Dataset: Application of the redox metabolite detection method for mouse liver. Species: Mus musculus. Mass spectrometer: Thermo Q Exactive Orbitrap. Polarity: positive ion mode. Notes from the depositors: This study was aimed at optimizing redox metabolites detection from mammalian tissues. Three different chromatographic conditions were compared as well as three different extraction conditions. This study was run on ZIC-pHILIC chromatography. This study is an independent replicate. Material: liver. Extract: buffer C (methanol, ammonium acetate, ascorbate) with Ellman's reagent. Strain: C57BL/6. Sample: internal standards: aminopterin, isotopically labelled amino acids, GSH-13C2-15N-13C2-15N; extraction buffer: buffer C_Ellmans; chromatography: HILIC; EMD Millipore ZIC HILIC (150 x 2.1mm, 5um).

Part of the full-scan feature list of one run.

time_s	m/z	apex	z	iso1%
945	139.050	5.7e4	-	-
945	213.185	2.1e4	-	-
945	230.140	1.9e4	-	-
945	234.134	1.7e4	-	-
946	88.112	2.2e4	-	-
946	166.065	2.0e4	-	-
946	488.300	1.9e4	-	-
946	223.064	1.9e4	-	-
946	167.082	1.9e4	-	-
946	159.100	1.9e4	-	-
946	413.884	1.8e4	-	-
946	326.146	1.7e4	-	-
948	124.059	1.9e4	-	-
948	334.873	1.8e4	-	-
948	99.055	1.7e4	-	-
948	698.254	1.7e4	-	-
949	139.018	1.4e5	-	-
949	123.080	2.5e4	-	-
949	174.113	1.9e4	-	-
951	136.076	2.2e4	-	-
952	195.138	2.4e4	-	-
952	140.107	2.0e4	-	-
952	157.170	2.0e4	-	-
954	261.946	2.4e4	-	-
954	465.376	2.2e4	-	-
954	215.164	2.2e4	-	-
954	224.084	2.0e4	-	-
954	201.160	1.8e4	-	-
955	118.065	2.1e4	-	-
955	100.039	1.9e4	-	-
955	221.138	1.9e4	-	-
955	150.092	1.8e4	-	-
955	75.094	1.8e4	-	-
955	154.134	1.7e4	-	-
957	189.149	2.1e4	-	-
958	223.096	2.5e4	-	-
958	362.210	1.9e4	-	-
958	126.066	1.8e4	-	-
958	752.512	1.8e4	-	-
960	117.102	2.5e4	-	-
960	309.227	2.0e4	-	-
960	294.206	1.8e4	-	-
961	98.984	4.3e4	-	-
961	424.363	2.4e4	-	-
961	278.269	2.1e4	-	-
961	231.159	1.8e4	-	-
961	285.200	1.7e4	-	-
963	164.136	2.8e4	-	-
963	452.880	2.5e4	-	-
963	400.856	1.8e4	-	-
963	708.488	1.6e4	-	-
964	194.154	2.5e4	-	-
964	437.345	1.7e4	-	-
966	580.322	3.5e4	-	-
966	96.044	2.4e4	-	-
966	133.101	2.2e4	-	-
966	247.227	2.1e4	-	-
966	163.112	2.0e4	-	-
967	137.071	2.3e4	-	-
967	125.060	1.7e4	-	-
969	759.220	2.1e4	-	-
969	164.128	1.7e4	-	-
970	539.163	1.8e4	-	-
972	121.101	2.2e4	-	-
972	140.082	2.0e4	-	-
972	468.389	2.0e4	-	-
972	293.174	1.9e4	-	-
972	193.159	1.7e4	-	-
972	111.117	1.7e4	-	-
973	131.086	2.8e4	-	-
973	317.149	2.8e4	-	-
973	118.050	2.1e4	-	-
973	612.181	2.0e4	-	-
973	400.883	1.8e4	-	-
975	124.076	2.0e4	-	-
976	125.037	1.9e4	-	-
976	180.102	1.9e4	-	-
979	203.223	1.8e4	-	-
979	96.044	1.7e4	-	-
979	614.482	1.7e4	-	-
981	185.154	2.9e4	-	-
981	182.024	1.9e4	-	-
981	159.157	1.8e4	-	-
981	239.102	1.8e4	-	-
981	417.238	1.7e4	-	-
981	179.128	1.7e4	-	-
982	374.857	2.3e4	-	-
982	220.920	2.1e4	-	-
984	161.093	2.0e4	-	-
984	335.907	1.9e4	-	-
986	182.009	2.4e4	-	-
986	224.084	1.8e4	-	-
986	74.094	1.7e4	-	-
987	139.018	1.6e5	-	-
987	223.064	2.2e4	-	-
987	100.039	1.9e4	-	-
987	195.138	1.8e4	-	-
987	200.128	1.8e4	-	-
987	89.107	1.8e4	-	-
989	98.984	3.6e4	-	-
989	127.075	3.3e4	-	-
989	251.047	2.2e4	-	-
989	453.902	1.9e4	-	-
990	438.841	2.5e4	-	-
990	204.159	2.3e4	-	-
990	480.234	2.0e4	-	-
990	146.081	1.8e4	-	-
990	413.884	1.8e4	-	-
990	127.050	1.7e4	-	-
992	126.091	2.4e4	-	-
992	260.912	2.1e4	-	-
992	308.279	1.9e4	-	-
992	108.044	1.9e4	-	-
992	167.082	1.7e4	-	-
992	244.933	1.7e4	-	-
993	157.086	2.7e4	-	-
993	139.087	1.7e4	-	-
995	332.005	2.8e4	-	-
995	394.352	1.9e4	-	-
995	499.205	1.8e4	-	-
996	126.055	6.4e4	-	-
996	208.118	4.5e4	-	-
996	342.139	3.8e4	-	-
996	104.107	3.3e4	-	-
996	148.061	3.1e4	-	-
996	203.053	2.8e4	-	-
996	686.199	2.3e4	-	-
996	512.415	2.1e4	-	-
996	137.025	1.7e4	-	-
998	234.134	2.0e4	-	-
998	137.096	1.9e4	-	-
998	230.140	1.8e4	-	-
998	174.113	1.7e4	-	-
998	96.044	1.7e4	-	-
999	124.041	2.2e4	-	-
999	476.198	1.9e4	-	-
999	125.060	1.7e4	-	-
1001	224.084	2.3e4	-	-
1001	186.197	2.0e4	-	-
1001	708.488	1.8e4	-	-
1002	139.050	5.9e4	-	-
1002	685.202	2.4e4	-	-
1002	184.133	2.0e4	-	-
1002	87.044	1.9e4	-	-
1004	183.138	2.4e4	-	-
1004	114.055	2.4e4	-	-
1004	125.037	1.9e4	-	-
1004	124.059	1.7e4	-	-
1005	139.018	1.6e5	-	-
1005	526.431	2.7e4	-	-
1005	231.159	2.4e4	-	-
1005	314.147	1.9e4	-	-
1005	408.272	1.9e4	-	-
1005	230.175	1.8e4	-	-
1005	138.066	1.8e4	-	-
1007	98.984	4.0e4	-	-
1007	126.066	2.2e4	-	-
1007	140.107	1.8e4	-	-
1008	200.201	2.0e4	-	-
1008	151.075	1.8e4	-	-
1010	212.212	2.4e4	-	-
1010	244.191	2.2e4	-	-
1011	137.096	2.5e4	-	-
1011	235.154	2.0e4	-	-
1013	139.018	1.2e5	-	-
1013	251.070	2.1e4	-	-
1013	189.149	1.9e4	-	-
1013	305.268	1.8e4	-	-
1013	300.201	1.7e4	-	-
1014	440.943	9.5e4	-	-
1014	462.925	4.8e4	-	-
1014	497.934	2.3e4	-	-
1014	129.139	2.1e4	-	-
1014	84.044	2.0e4	-	-
1014	154.123	1.9e4	-	-
1014	499.204	1.7e4	-	-
1014	453.902	1.7e4	-	-
1016	234.149	1.8e4	-	-
1016	160.181	1.8e4	-	-
1016	539.163	1.7e4	-	-
1017	394.352	1.8e4	-	-
1017	294.206	1.8e4	-	-
1017	475.953	1.8e4	-	-
1019	184.073	1.3e5	-	-
1019	162.113	1.2e5	-	-
1019	130.050	9.7e4	-	-
1019	180.087	9.3e4	-	-
1019	147.077	9.0e4	-	-
1019	204.123	8.4e4	-	-
1019	202.069	7.9e4	-	-
1019	208.118	7.1e4	-	-
1019	137.046	5.4e4	-	-
1019	203.053	4.0e4	-	-
1019	144.102	3.7e4	-	-
1019	104.107	3.4e4	-	-
1019	185.092	3.4e4	-	-
1019	163.079	3.0e4	-	-
1019	217.107	2.8e4	-	-
1019	129.066	2.7e4	-	-
1019	166.086	2.4e4	-	-
1019	186.197	2.3e4	-	-
1019	165.091	1.9e4	-	-
1019	113.071	1.9e4	-	-
1019	90.055	1.8e4	-	-
1019	151.075	1.8e4	-	-
1019	146.081	1.7e4	-	-
1020	98.984	4.0e4	-	-
1020	125.038	2.3e4	-	-
1020	154.134	2.2e4	-	-
1020	200.201	2.1e4	-	-
1020	195.138	2.0e4	-	-
1020	244.933	1.8e4	-	-
1022	96.044	2.1e4	-	-
1022	161.092	2.0e4	-	-
1022	150.091	1.8e4	-	-
1022	155.154	1.6e4	-	-
1023	400.882	2.1e4	-	-
1025	375.937	5.1e4	-	-
1025	417.238	1.8e4	-	-
1025	221.074	1.8e4	-	-
1026	260.912	1.8e4	-	-
1028	758.219	3.4e4	-	-
1028	317.149	2.2e4	-	-
1028	114.055	1.9e4	-	-
1029	280.983	4.0e4	-	-
1029	100.024	2.3e4	-	-
1029	164.136	2.1e4	-	-
1029	155.070	1.8e4	-	-
1031	139.018	1.4e5	-	-
1031	98.984	3.6e4	-	-
1031	100.039	2.3e4	-	-
1031	179.990	2.3e4	-	-
1031	220.178	2.3e4	-	-
1031	164.107	2.2e4	-	-
1031	99.055	2.1e4	-	-
1032	177.112	2.3e4	-	-
1032	124.076	2.3e4	-	-
1032	213.185	1.8e4	-	-
1032	212.149	1.7e4	-	-
1034	414.006	1.3e5	-	-
1034	124.059	2.0e4	-	-
1034	136.076	1.8e4	-	-
1034	139.087	1.7e4	-	-
1034	189.149	1.7e4	-	-
1035	375.902	2.6e4	-	-
1035	182.024	2.3e4	-	-
1035	476.198	2.0e4	-	-
1035	125.038	2.0e4	-	-
1035	235.154	1.8e4	-	-
1037	156.991	1.9e4	-	-
1037	405.299	1.9e4	-	-
1037	512.416	1.9e4	-	-
1037	412.850	1.9e4	-	-
1037	221.138	1.9e4	-	-
1038	250.994	2.9e4	-	-
1038	164.128	1.9e4	-	-
1040	340.267	5.1e4	-	-
1040	162.100	1.7e4	-	-
1041	133.101	2.5e4	-	-
1041	342.139	1.9e4	-	-
1041	152.107	1.8e4	-	-
1043	612.181	2.4e4	-	-
1043	380.241	2.2e4	-	-
1043	96.044	2.2e4	-	-
1043	155.990	1.9e4	-	-
1043	227.201	1.7e4	-	-
1044	247.227	2.0e4	-	-
1044	193.159	1.8e4	-	-
1044	174.113	1.8e4	-	-
1044	75.094	1.8e4	-	-
1044	121.101	1.7e4	-	-
1046	153.132	1.9e4	-	-
1047	278.269	2.6e4	-	-
1047	400.856	2.4e4	-	-
1047	74.099	2.0e4	-	-
1047	118.050	1.7e4	-	-
1047	138.066	1.7e4	-	-
1049	460.269	1.9e4	-	-
1049	152.071	1.9e4	-	-
1049	129.091	1.9e4	-	-
1050	98.984	3.5e4	-	-
1050	180.003	2.1e4	-	-
1050	182.009	2.0e4	-	-
1050	208.133	1.9e4	-	-
1052	234.149	2.3e4	-	-
1053	351.937	7.3e4	1	20
1053	453.902	2.2e4	-	-
1053	112.076	2.0e4	-	-
1053	113.071	1.9e4	-	-
1055	139.018	1.6e5	-	-
1055	198.001	1.5e5	-	-
1055	273.960	8.2e4	-	-
1055	256.983	3.8e4	-	-
1055	335.907	2.8e4	-	-
1055	219.971	2.4e4	-	-
1055	314.147	1.7e4	-	-
1056	352.921	2.7e4	-	-
1056	685.202	1.9e4	-	-
1056	99.055	1.7e4	-	-
1059	257.967	4.9e4	-	-
1059	326.146	2.0e4	-	-
1059	136.076	1.7e4	-	-
1059	231.159	1.7e4	-	-
1061	468.389	2.3e4	-	-
1061	129.066	1.7e4	-	-
1062	181.939	3.4e4	-	-
1062	125.038	2.0e4	-	-
1062	108.044	2.0e4	-	-
1062	163.112	1.9e4	-	-
1062	183.138	1.8e4	-	-
1062	449.366	1.7e4	-	-
1064	233.968	6.9e4	-	-
1064	139.050	5.5e4	-	-
1065	222.966	2.7e4	-	-
1065	221.074	2.6e4	-	-
1065	193.159	2.2e4	-	-
1065	230.140	2.2e4	-	-
1065	139.087	2.2e4	-	-
1065	204.160	2.1e4	-	-
1065	152.071	1.9e4	-	-
1065	144.043	1.9e4	-	-
1065	165.091	1.8e4	-	-
1065	118.050	1.7e4	-	-
1067	311.945	3.7e4	-	-
1067	309.227	1.7e4	-	-
1067	151.076	1.6e4	-	-
1070	177.112	1.9e4	-	-
1070	156.150	1.7e4	-	-
1071	159.065	2.7e4	-	-
1071	180.003	2.3e4	-	-
1071	476.198	1.9e4	-	-
1071	148.025	1.7e4	-	-
1073	126.103	2.2e4	-	-
1075	274.994	8.5e4	-	-
1075	170.118	2.9e4	-	-
1075	234.149	2.2e4	-	-
1075	201.160	2.2e4	-	-
1075	277.180	1.7e4	-	-
1078	120.102	2.9e4	-	-
1078	327.078	2.2e4	-	-
1078	239.103	2.1e4	-	-
1078	344.228	1.8e4	-	-
1078	166.065	1.7e4	-	-
1079	166.086	2.1e4	-	-
1079	251.070	2.0e4	-	-
1079	140.107	1.8e4	-	-
1079	460.269	1.8e4	-	-
1079	164.128	1.7e4	-	-
1079	125.038	1.7e4	-	-
1081	98.984	3.8e4	-	-
1081	124.097	2.2e4	-	-
1082	153.128	3.2e4	-	-
1082	375.925	2.9e4	-	-
1082	125.038	2.4e4	-	-
1082	157.029	2.3e4	-	-
1082	158.081	1.9e4	-	-
1082	230.140	1.6e4	-	-
1084	174.001	5.7e4	-	-
1084	418.893	2.4e4	-	-
1084	480.234	1.9e4	-	-
1084	96.081	1.8e4	-	-
1085	164.103	9.6e4	-	-
1085	177.113	1.8e4	-	-
1085	154.050	1.8e4	-	-
1085	236.164	1.7e4	-	-
1087	152.071	2.5e4	-	-
1087	114.055	1.9e4	-	-
1087	100.039	1.8e4	-	-
1087	116.002	1.8e4	-	-
1087	182.009	1.7e4	-	-
1087	112.076	1.7e4	-	-
1088	126.055	6.0e4	-	-
1088	334.873	3.3e4	-	-
1088	188.129	2.6e4	-	-
1088	444.332	1.9e4	-	-
1088	184.133	1.8e4	-	-
1090	297.960	9.4e4	-	-
1090	231.159	2.0e4	-	-
1090	114.111	1.8e4	-	-
1090	300.201	1.7e4	-	-
1091	413.884	2.5e4	-	-
1091	251.978	2.5e4	-	-
1091	124.059	2.0e4	-	-
1091	260.997	2.0e4	-	-
1091	201.087	2.0e4	-	-
1091	174.113	2.0e4	-	-
1091	164.107	1.8e4	-	-
1091	127.050	1.8e4	-	-
1091	326.146	1.7e4	-	-
1091	89.107	1.7e4	-	-
1091	222.965	1.7e4	-	-
1093	212.165	2.3e4	-	-
1093	612.181	2.1e4	-	-
1093	213.148	1.8e4	-	-
1094	221.017	3.2e4	-	-
1094	340.916	3.0e4	-	-
1094	260.912	2.1e4	-	-
1094	262.144	1.7e4	-	-
1094	197.117	1.7e4	-	-
1096	346.982	2.6e4	-	-
